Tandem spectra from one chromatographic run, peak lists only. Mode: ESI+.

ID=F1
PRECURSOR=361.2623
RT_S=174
ProductMz | RelativeIntensity
189.0919 | 1000
183.0401 | 779
218.0676 | 711
343.1513 | 683
345.1585 | 634
358.8612 | 625
346.1722 | 615
161.0584 | 606
209.0746 | 606
359.1430 | 586
147.9462 | 577
169.0996 | 558
343.0493 | 558
113.0581 | 538
123.0952 | 538
225.1485 | 538
149.0590 | 529
158.0982 | 529
173.0994 | 529
223.0183 | 519
233.0390 | 519
239.0925 | 519
247.7997 | 519
119.0482 | 510
344.2152 | 510
163.0336 | 500
259.2647 | 500
340.7750 | 500
177.0162 | 490
117.1191 | 481
129.0707 | 481
148.0213 | 481
167.0890 | 481
185.1078 | 481
261.0850 | 481
341.1682 | 481
END

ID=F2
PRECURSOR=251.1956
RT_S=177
ProductMz | RelativeIntensity
153.0532 | 1000
154.9957 | 839
133.0637 | 818
233.1163 | 796
191.1050 | 785
162.9693 | 753
193.0847 | 753
231.1357 | 710
188.0605 | 678
249.1462 | 678
214.1298 | 646
175.0729 | 635
165.0847 | 613
195.1015 | 613
136.0317 | 581
147.0955 | 581
180.0588 | 570
129.0580 | 560
235.0616 | 560
155.0651 | 549
227.0582 | 549
147.0159 | 538
157.0142 | 538
181.1009 | 527
211.0827 | 516
133.1043 | 506
173.0929 | 506
212.0554 | 506
237.8082 | 506
232.0731 | 495
149.0587 | 484
153.0739 | 473
169.1049 | 473
171.0711 | 473
221.1027 | 473
89.0273 | 463
END

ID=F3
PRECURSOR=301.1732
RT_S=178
ProductMz | RelativeIntensity
223.0913 | 1000
222.1482 | 930
199.1543 | 807
133.0993 | 710
203.0160 | 702
285.1436 | 693
171.0448 | 623
107.1196 | 588
153.0704 | 526
170.0375 | 526
263.1245 | 526
210.0685 | 509
199.0700 | 500
157.1362 | 491
161.0933 | 491
167.0555 | 491
173.0957 | 491
207.0591 | 491
247.0733 | 491
258.1474 | 491
229.0716 | 482
256.1494 | 482
111.0419 | 474
271.1423 | 456
151.0831 | 447
153.0367 | 447
169.0292 | 447
263.7286 | 447
119.0829 | 439
135.1137 | 430
219.1015 | 421
221.1179 | 421
245.1530 | 421
287.2336 | 421
115.0369 | 412
171.0067 | 412
END

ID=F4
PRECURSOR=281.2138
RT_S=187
ProductMz | RelativeIntensity
132.0886 | 1000
223.0909 | 899
201.0857 | 758
279.1798 | 707
263.1621 | 677
165.0899 | 626
222.1633 | 616
246.0951 | 596
230.1332 | 586
131.0499 | 576
157.1002 | 566
137.0640 | 556
133.1021 | 535
111.0461 | 505
130.0607 | 505
245.8953 | 505
279.1183 | 505
107.0896 | 495
172.8622 | 495
192.0923 | 495
241.1225 | 495
247.1359 | 495
262.2407 | 495
119.0851 | 485
230.0486 | 475
129.0684 | 465
138.0538 | 465
205.1272 | 465
211.1806 | 465
143.0655 | 455
149.0934 | 455
176.1091 | 455
219.0738 | 455
236.1043 | 455
110.0500 | 445
127.0346 | 445
END

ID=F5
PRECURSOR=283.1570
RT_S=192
ProductMz | RelativeIntensity
281.1341 | 1000
239.0870 | 535
223.0902 | 76
247.1645 | 70
173.1296 | 50
240.0909 | 46
109.0995 | 44
265.1797 | 43
193.0806 | 37
121.0963 | 36
263.1207 | 35
91.0499 | 34
123.0419 | 33
263.1593 | 33
201.1595 | 32
171.0995 | 31
263.1884 | 31
147.0762 | 31
265.2482 | 30
END

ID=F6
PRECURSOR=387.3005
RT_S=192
ProductMz | RelativeIntensity
195.0973 | 1000
199.0480 | 950
313.1763 | 778
371.1917 | 768
256.0894 | 667
173.0941 | 657
344.1695 | 636
385.1577 | 636
304.1618 | 626
271.1153 | 616
365.1554 | 616
157.0641 | 596
239.0560 | 566
179.1466 | 556
348.8656 | 556
192.1119 | 545
105.0697 | 535
255.0935 | 535
332.0147 | 535
370.1662 | 535
273.1549 | 525
329.1704 | 525
137.0597 | 515
183.0355 | 505
282.0195 | 505
285.1505 | 505
330.1497 | 505
98.9771 | 495
109.0669 | 495
140.0451 | 495
230.9677 | 495
259.1658 | 495
228.0761 | 485
250.1208 | 485
284.0621 | 485
367.0748 | 485
END

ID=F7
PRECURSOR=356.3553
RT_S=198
ProductMz | RelativeIntensity
249.1815 | 1000
313.1786 | 374
250.1762 | 300
224.0986 | 242
165.0884 | 212
153.0688 | 202
181.8578 | 185
180.0079 | 182
186.9904 | 182
155.0574 | 178
279.2019 | 178
162.0624 | 175
225.1486 | 175
156.0919 | 172
260.1468 | 172
264.1491 | 172
165.8385 | 168
171.1188 | 168
181.0829 | 168
187.0340 | 168
325.0448 | 168
107.0517 | 165
147.0422 | 165
188.0806 | 165
283.2003 | 165
96.9970 | 162
193.0923 | 162
300.1636 | 162
339.1743 | 162
231.1096 | 158
237.0841 | 158
113.0603 | 155
239.1234 | 155
121.0589 | 152
179.0825 | 152
211.1316 | 152
END

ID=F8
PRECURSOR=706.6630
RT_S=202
ProductMz | RelativeIntensity
373.1970 | 1000
341.1704 | 453
375.2109 | 411
356.2523 | 333
249.1827 | 238
385.1499 | 157
315.1882 | 154
421.0885 | 136
371.1758 | 118
275.1240 | 116
357.1978 | 116
98.0958 | 112
309.1540 | 112
231.1671 | 110
343.1806 | 110
363.1808 | 110
322.1433 | 108
385.2465 | 106
219.0946 | 104
227.1359 | 104
377.2297 | 104
551.2264 | 104
391.2159 | 102
99.9516 | 100
301.1334 | 100
215.1005 | 98
389.2257 | 98
189.1193 | 96
212.0957 | 96
321.3094 | 94
367.1400 | 94
387.1681 | 93
189.1001 | 91
241.0848 | 91
342.1746 | 91
347.6914 | 91
END

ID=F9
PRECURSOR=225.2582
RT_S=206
ProductMz | RelativeIntensity
139.0542 | 1000
191.1390 | 1000
100.1148 | 931
163.0463 | 914
144.1220 | 896
166.0486 | 896
169.9543 | 879
184.9709 | 879
160.0662 | 862
167.0761 | 862
175.0779 | 844
151.0342 | 828
205.0536 | 828
120.9515 | 810
137.0198 | 810
138.1520 | 810
149.0667 | 810
153.0761 | 810
211.0707 | 810
143.1234 | 793
163.0285 | 793
173.0690 | 793
181.0694 | 793
97.9716 | 776
187.0284 | 776
182.9786 | 758
221.0520 | 758
131.0818 | 741
151.0024 | 741
207.9795 | 741
156.0702 | 724
159.1158 | 724
186.0634 | 724
223.1312 | 724
98.9670 | 707
146.9939 | 707
END

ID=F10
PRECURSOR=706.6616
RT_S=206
ProductMz | RelativeIntensity
373.1961 | 1000
363.1781 | 688
356.2559 | 303
364.1803 | 250
375.2145 | 216
374.2045 | 191
249.1844 | 174
357.2533 | 168
199.0689 | 143
317.1322 | 126
318.1338 | 126
165.0513 | 122
356.1863 | 121
230.0909 | 117
341.1708 | 115
687.3660 | 115
229.0829 | 109
369.1651 | 106
377.2309 | 106
355.1848 | 104
347.1775 | 103
245.1082 | 102
259.1223 | 102
365.1911 | 102
271.1331 | 95
367.1556 | 92
342.1577 | 91
371.1800 | 87
205.0832 | 85
418.1691 | 84
573.6073 | 80
165.0934 | 78
293.1279 | 77
307.0891 | 77
313.1913 | 77
243.0978 | 76
END

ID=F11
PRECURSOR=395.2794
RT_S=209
ProductMz | RelativeIntensity
393.2205 | 1000
347.1622 | 658
393.1697 | 649
387.1900 | 550
241.0536 | 532
189.1683 | 514
145.0961 | 505
303.1915 | 496
313.1792 | 496
209.0456 | 487
267.1396 | 487
334.1279 | 487
227.1297 | 478
213.0966 | 469
315.2003 | 469
320.1933 | 469
377.2214 | 469
149.0520 | 460
170.0217 | 460
175.9004 | 460
191.0949 | 460
203.8212 | 460
259.0851 | 451
219.1120 | 441
225.1633 | 441
134.0193 | 433
153.0538 | 433
176.9923 | 433
352.1512 | 433
272.1137 | 423
288.0807 | 423
298.2508 | 423
308.0593 | 423
336.8913 | 423
96.9303 | 415
180.0771 | 415
END

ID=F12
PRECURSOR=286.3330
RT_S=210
ProductMz | RelativeIntensity
271.1651 | 1000
106.0839 | 703
233.1073 | 678
217.1012 | 603
133.0991 | 595
105.0673 | 587
161.1270 | 562
209.1102 | 554
155.0844 | 546
125.0703 | 521
244.9190 | 521
181.0557 | 488
267.2161 | 488
145.1031 | 471
182.1098 | 463
264.0968 | 463
173.1279 | 438
200.0284 | 438
99.0798 | 430
220.9333 | 430
269.0686 | 430
107.0873 | 422
163.0816 | 422
167.0861 | 422
141.0709 | 405
171.1210 | 405
205.1672 | 405
143.0557 | 397
157.1000 | 397
196.1181 | 397
119.0849 | 388
171.0767 | 388
203.1226 | 388
241.1615 | 388
182.9702 | 380
147.1154 | 372
END

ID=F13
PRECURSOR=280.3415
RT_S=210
ProductMz | RelativeIntensity
262.2510 | 1000
138.1259 | 976
278.2091 | 659
252.1391 | 642
211.0960 | 634
210.0911 | 626
203.1009 | 593
263.1705 | 504
172.1170 | 455
109.0998 | 431
213.0877 | 431
133.0784 | 423
157.9378 | 415
173.0950 | 415
177.1600 | 415
182.0963 | 415
166.0783 | 407
183.0699 | 407
62.0865 | 398
217.0455 | 398
107.0844 | 382
162.1324 | 382
110.1083 | 374
127.8996 | 374
167.1376 | 374
181.0831 | 374
101.0027 | 366
118.0685 | 366
123.1114 | 366
133.1014 | 366
150.8823 | 366
157.0960 | 366
171.0976 | 366
237.1130 | 366
125.0992 | 358
125.1170 | 358
END

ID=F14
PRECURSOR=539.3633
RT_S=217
ProductMz | RelativeIntensity
536.2637 | 1000
405.9391 | 591
364.1316 | 513
330.9951 | 470
256.1553 | 443
67.9343 | 426
367.1331 | 426
378.4124 | 426
333.0877 | 417
384.1758 | 409
322.1653 | 400
383.1973 | 400
149.0591 | 391
343.1296 | 391
489.4884 | 391
498.4814 | 391
113.0557 | 382
367.7240 | 382
407.2354 | 382
519.0638 | 382
332.2056 | 374
341.1179 | 374
431.1034 | 374
450.0181 | 374
133.0692 | 365
148.0766 | 365
183.0590 | 365
285.8987 | 365
457.2115 | 365
213.0789 | 357
207.0759 | 348
229.1193 | 348
237.0498 | 348
245.1401 | 348
249.1010 | 348
298.1249 | 348
END

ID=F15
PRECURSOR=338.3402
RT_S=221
ProductMz | RelativeIntensity
336.2697 | 1000
165.1237 | 983
175.0828 | 915
243.1684 | 915
147.0780 | 898
178.1297 | 898
124.1194 | 864
145.0887 | 864
181.9539 | 864
265.0743 | 847
171.0246 | 813
299.2635 | 813
143.8853 | 780
105.0652 | 763
179.1086 | 763
165.0879 | 746
285.1387 | 746
323.1556 | 746
187.1042 | 729
88.8880 | 712
160.1163 | 712
200.7947 | 712
278.1048 | 712
174.1229 | 695
211.1166 | 695
203.0601 | 678
213.0411 | 678
274.2218 | 678
166.9986 | 661
300.2560 | 661
320.2890 | 661
183.0294 | 644
261.1487 | 644
280.8598 | 644
164.2018 | 627
109.0706 | 610
END

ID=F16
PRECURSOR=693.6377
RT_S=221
ProductMz | RelativeIntensity
378.1846 | 1000
379.1898 | 481
380.1796 | 449
381.1511 | 287
360.1745 | 228
245.0926 | 161
338.2429 | 149
247.0909 | 106
159.0804 | 86
383.1540 | 85
316.2606 | 84
382.2286 | 84
362.1660 | 80
382.1502 | 80
339.2438 | 77
362.1733 | 68
216.0292 | 66
246.1024 | 66
200.0284 | 65
259.1327 | 65
289.0709 | 63
354.1554 | 63
375.2213 | 63
208.0156 | 61
261.1133 | 61
92.0550 | 60
319.7656 | 60
397.2325 | 60
255.1910 | 58
361.2131 | 58
406.1758 | 58
461.2293 | 58
463.1976 | 58
376.2126 | 57
308.1985 | 56
239.1812 | 55
END

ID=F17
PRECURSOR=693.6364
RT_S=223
ProductMz | RelativeIntensity
378.1833 | 1000
380.1813 | 370
360.1785 | 241
381.1552 | 228
379.1859 | 214
245.0895 | 209
362.1733 | 190
381.2159 | 124
361.1804 | 105
338.2412 | 98
234.1478 | 95
382.2339 | 95
691.3889 | 89
209.1174 | 82
201.2266 | 79
300.0975 | 76
247.1011 | 75
251.1440 | 75
306.2869 | 75
363.1819 | 75
361.0469 | 73
373.1808 | 73
382.1894 | 73
229.0713 | 72
383.1711 | 72
265.1425 | 70
387.2484 | 70
434.1795 | 70
250.0696 | 69
371.1305 | 69
465.6599 | 69
524.2053 | 69
171.1132 | 67
267.0353 | 67
401.2413 | 67
147.0743 | 66
END

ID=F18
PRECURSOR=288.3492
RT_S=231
ProductMz | RelativeIntensity
286.2720 | 1000
268.2622 | 986
273.1831 | 700
286.3112 | 700
143.0815 | 638
121.0970 | 554
99.0820 | 455
113.0928 | 441
189.1276 | 432
187.1109 | 423
271.1644 | 394
272.1780 | 390
191.1090 | 357
147.1172 | 301
241.0501 | 286
122.0992 | 282
74.0713 | 277
83.9907 | 263
126.9877 | 253
177.1303 | 253
227.9647 | 253
238.2687 | 253
261.0441 | 253
163.1126 | 249
173.0950 | 249
175.0787 | 249
197.0620 | 249
240.9336 | 249
105.0700 | 244
207.0394 | 244
227.1811 | 244
286.1974 | 244
127.1089 | 239
173.1354 | 239
219.0712 | 239
230.9585 | 239
END

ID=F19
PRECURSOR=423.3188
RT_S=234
ProductMz | RelativeIntensity
420.3141 | 1000
347.1782 | 849
386.3032 | 736
175.0748 | 679
421.2770 | 604
269.0701 | 566
179.1219 | 519
248.1344 | 509
350.2335 | 500
358.1669 | 491
102.9886 | 472
295.1153 | 472
230.8820 | 462
255.0988 | 453
136.9706 | 443
313.7755 | 434
327.1319 | 434
163.1094 | 425
146.0708 | 415
344.2549 | 415
147.1215 | 406
208.1599 | 396
241.0686 | 396
280.2163 | 396
277.1967 | 387
94.1154 | 377
248.0560 | 377
249.0947 | 377
264.1128 | 377
275.9846 | 377
290.9146 | 377
337.1318 | 377
232.1449 | 368
348.1760 | 368
352.2589 | 368
387.2089 | 368
END

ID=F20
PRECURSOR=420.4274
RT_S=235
ProductMz | RelativeIntensity
403.2266 | 1000
288.9220 | 884
384.2967 | 840
297.1326 | 811
123.0396 | 797
190.0340 | 768
283.0856 | 768
344.2586 | 768
181.0154 | 739
195.1520 | 739
124.0794 | 710
263.1078 | 695
288.1985 | 695
322.0974 | 695
340.0140 | 695
186.0901 | 681
235.1323 | 681
240.2875 | 681
253.1539 | 681
317.1904 | 681
127.0366 | 666
343.0263 | 666
379.1405 | 666
166.1175 | 652
217.1363 | 652
310.8842 | 652
323.1806 | 652
203.9289 | 637
403.3067 | 637
119.0805 | 623
121.0958 | 623
173.0608 | 623
307.1441 | 623
355.0773 | 623
74.9127 | 608
293.0947 | 608
END

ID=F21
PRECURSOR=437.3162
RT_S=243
ProductMz | RelativeIntensity
359.2162 | 1000
357.2039 | 614
227.0618 | 581
351.1405 | 489
360.2169 | 429
423.2590 | 391
303.1149 | 348
335.1615 | 332
410.8704 | 326
339.1523 | 315
315.0285 | 310
407.1673 | 310
298.1078 | 299
327.2221 | 299
418.2131 | 293
197.1228 | 288
269.1469 | 288
358.2030 | 288
378.9424 | 288
144.0907 | 283
201.1842 | 283
257.2061 | 283
140.0531 | 277
363.2397 | 277
169.1149 | 272
188.2112 | 272
230.1600 | 272
284.8868 | 272
350.0474 | 272
370.0346 | 272
376.6761 | 272
378.0022 | 272
193.0199 | 266
368.4169 | 266
347.1471 | 261
393.2232 | 261
END

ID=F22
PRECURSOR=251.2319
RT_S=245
ProductMz | RelativeIntensity
249.1778 | 1000
162.9712 | 617
231.1727 | 545
249.1422 | 419
119.0828 | 359
123.1193 | 347
217.1278 | 335
170.8089 | 317
187.1045 | 317
233.1939 | 317
152.0656 | 311
157.0387 | 311
216.9196 | 311
233.1561 | 311
185.1359 | 305
129.0660 | 299
145.0409 | 299
157.0986 | 299
135.1206 | 293
152.8962 | 293
208.9218 | 293
136.0847 | 287
140.0580 | 287
197.0978 | 287
172.1171 | 281
242.1053 | 281
133.0923 | 269
181.0536 | 269
185.9655 | 269
193.0477 | 264
200.1018 | 264
213.1634 | 264
133.0648 | 257
134.0239 | 257
152.8175 | 257
175.0883 | 257
END

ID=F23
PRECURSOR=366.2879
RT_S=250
ProductMz | RelativeIntensity
273.1262 | 1000
348.1713 | 468
350.1725 | 438
183.9907 | 386
345.2918 | 365
275.1252 | 326
231.0666 | 283
279.0980 | 262
185.9902 | 249
196.0152 | 245
324.1545 | 245
217.0688 | 240
135.9522 | 236
236.1558 | 236
230.2202 | 232
245.0559 | 223
127.0030 | 215
273.1878 | 215
210.0374 | 206
249.1041 | 206
327.1643 | 206
363.3040 | 206
281.0833 | 202
174.1202 | 197
238.0835 | 197
287.0744 | 197
133.0806 | 193
155.9902 | 193
157.9738 | 193
253.9969 | 189
129.0229 | 185
146.0948 | 185
222.1180 | 185
73.9015 | 180
237.1693 | 180
261.1550 | 180
END

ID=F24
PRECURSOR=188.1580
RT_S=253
ProductMz | RelativeIntensity
160.0719 | 1000
132.0404 | 318
157.0527 | 292
149.0435 | 271
167.0603 | 242
169.0832 | 227
133.0302 | 213
145.9320 | 213
182.1042 | 209
162.0639 | 206
175.0628 | 184
176.0691 | 184
177.0609 | 184
178.0873 | 184
181.0503 | 180
173.1001 | 177
95.0814 | 173
144.0596 | 173
164.0819 | 173
131.0386 | 170
140.0343 | 166
145.0180 | 162
178.9169 | 162
173.0792 | 159
146.9574 | 152
186.1553 | 152
113.0261 | 148
129.0207 | 144
156.0798 | 144
159.0704 | 141
119.0002 | 137
163.0282 | 137
131.9697 | 134
161.8689 | 134
159.0427 | 130
177.0370 | 130
END

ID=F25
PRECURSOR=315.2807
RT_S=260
ProductMz | RelativeIntensity
297.1816 | 1000
188.1036 | 350
255.1729 | 295
279.1064 | 281
225.0881 | 241
298.1855 | 232
298.2449 | 225
275.1962 | 204
249.1462 | 190
205.0768 | 186
235.0960 | 183
162.9724 | 162
180.9943 | 153
299.1583 | 151
191.8163 | 148
228.1746 | 148
166.0716 | 146
281.1871 | 142
313.1814 | 139
299.2601 | 137
145.1008 | 132
296.1663 | 130
274.9741 | 128
280.3400 | 128
203.1454 | 125
253.1890 | 121
117.0758 | 118
131.0917 | 116
133.0968 | 116
154.9135 | 114
181.1068 | 114
187.1398 | 114
274.1496 | 114
177.0478 | 111
275.1490 | 111
226.0894 | 109
END

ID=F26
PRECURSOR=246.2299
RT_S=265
ProductMz | RelativeIntensity
210.1843 | 1000
97.1000 | 171
135.1195 | 148
211.1854 | 128
95.0814 | 106
210.0970 | 99
199.0191 | 94
202.0178 | 94
105.0696 | 92
204.1052 | 92
151.1122 | 89
189.0751 | 89
196.1098 | 89
221.1493 | 89
140.1021 | 87
163.0384 | 82
166.9961 | 82
149.1345 | 80
117.0693 | 78
147.1145 | 78
163.1146 | 78
124.9924 | 77
160.9712 | 77
181.9540 | 77
139.0722 | 75
88.9988 | 73
168.8142 | 73
221.0105 | 73
57.0582 | 72
154.8465 | 72
185.1301 | 72
203.1368 | 70
209.1001 | 70
66.0011 | 68
77.9876 | 68
121.1090 | 68
END

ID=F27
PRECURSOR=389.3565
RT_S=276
ProductMz | RelativeIntensity
387.2115 | 1000
387.2514 | 784
327.2273 | 648
313.0552 | 506
303.1166 | 494
371.1863 | 375
361.1565 | 369
296.8823 | 358
147.1042 | 352
346.9042 | 347
293.6846 | 341
323.3740 | 341
357.2018 | 341
206.0929 | 312
329.1258 | 307
151.0339 | 301
241.0750 | 301
287.1627 | 301
274.2193 | 284
300.8909 | 284
332.1638 | 278
342.2050 | 278
346.2461 | 278
367.1344 | 278
111.0480 | 273
219.0734 | 273
342.1461 | 273
373.0577 | 273
152.0409 | 267
194.1137 | 267
231.0969 | 267
304.1206 | 267
328.2369 | 267
330.1051 | 267
332.0679 | 267
258.1533 | 261
END

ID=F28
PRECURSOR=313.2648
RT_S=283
ProductMz | RelativeIntensity
237.0899 | 1000
311.2673 | 887
239.1692 | 871
309.3670 | 839
311.1689 | 823
298.2009 | 807
146.0926 | 774
198.0266 | 758
221.7951 | 758
296.3067 | 758
135.1113 | 742
120.0840 | 726
187.1425 | 726
292.9077 | 726
310.8741 | 726
133.0969 | 693
275.0764 | 693
108.0939 | 677
275.1358 | 677
298.2456 | 677
171.1003 | 645
170.0683 | 629
214.1642 | 629
239.0799 | 629
295.2114 | 629
305.0344 | 629
127.0435 | 597
137.0989 | 597
243.1314 | 581
277.1103 | 581
289.1017 | 581
254.1971 | 565
297.1797 | 452
259.0961 | 436
END

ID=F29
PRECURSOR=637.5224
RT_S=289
ProductMz | RelativeIntensity
331.1862 | 1000
285.1441 | 348
313.1766 | 122
332.1879 | 120
286.1436 | 98
347.1522 | 74
314.1788 | 59
329.1404 | 57
204.1109 | 53
357.1962 | 53
244.1470 | 48
203.1018 | 42
303.1494 | 37
273.1392 | 35
289.1069 | 33
END

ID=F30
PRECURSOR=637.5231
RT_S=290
ProductMz | RelativeIntensity
331.1877 | 1000
285.1459 | 673
332.1907 | 303
347.1480 | 184
333.1969 | 124
273.1716 | 121
329.1378 | 115
357.2148 | 113
313.1719 | 107
314.1813 | 102
181.0504 | 86
299.1948 | 86
410.9633 | 86
261.1327 | 85
409.7296 | 85
469.7273 | 85
232.1147 | 82
286.1454 | 80
305.1733 | 80
233.1590 | 79
301.1327 | 79
345.0607 | 79
443.0076 | 79
132.0358 | 77
175.0802 | 77
358.1972 | 77
399.0595 | 77
165.0599 | 76
213.0906 | 76
362.2732 | 76
251.0967 | 74
347.1824 | 74
360.2191 | 74
522.9437 | 74
135.1251 | 72
206.0834 | 72
END

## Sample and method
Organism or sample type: Cyanobacteria
Mass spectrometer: maXis
Study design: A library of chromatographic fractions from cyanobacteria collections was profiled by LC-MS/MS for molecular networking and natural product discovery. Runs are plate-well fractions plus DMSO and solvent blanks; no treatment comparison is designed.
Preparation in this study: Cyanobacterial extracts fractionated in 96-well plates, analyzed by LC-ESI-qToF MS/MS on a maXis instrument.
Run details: method: LC-ESI-qToF MS/MS, maXis
Title: Cyanobacteria
MassIVE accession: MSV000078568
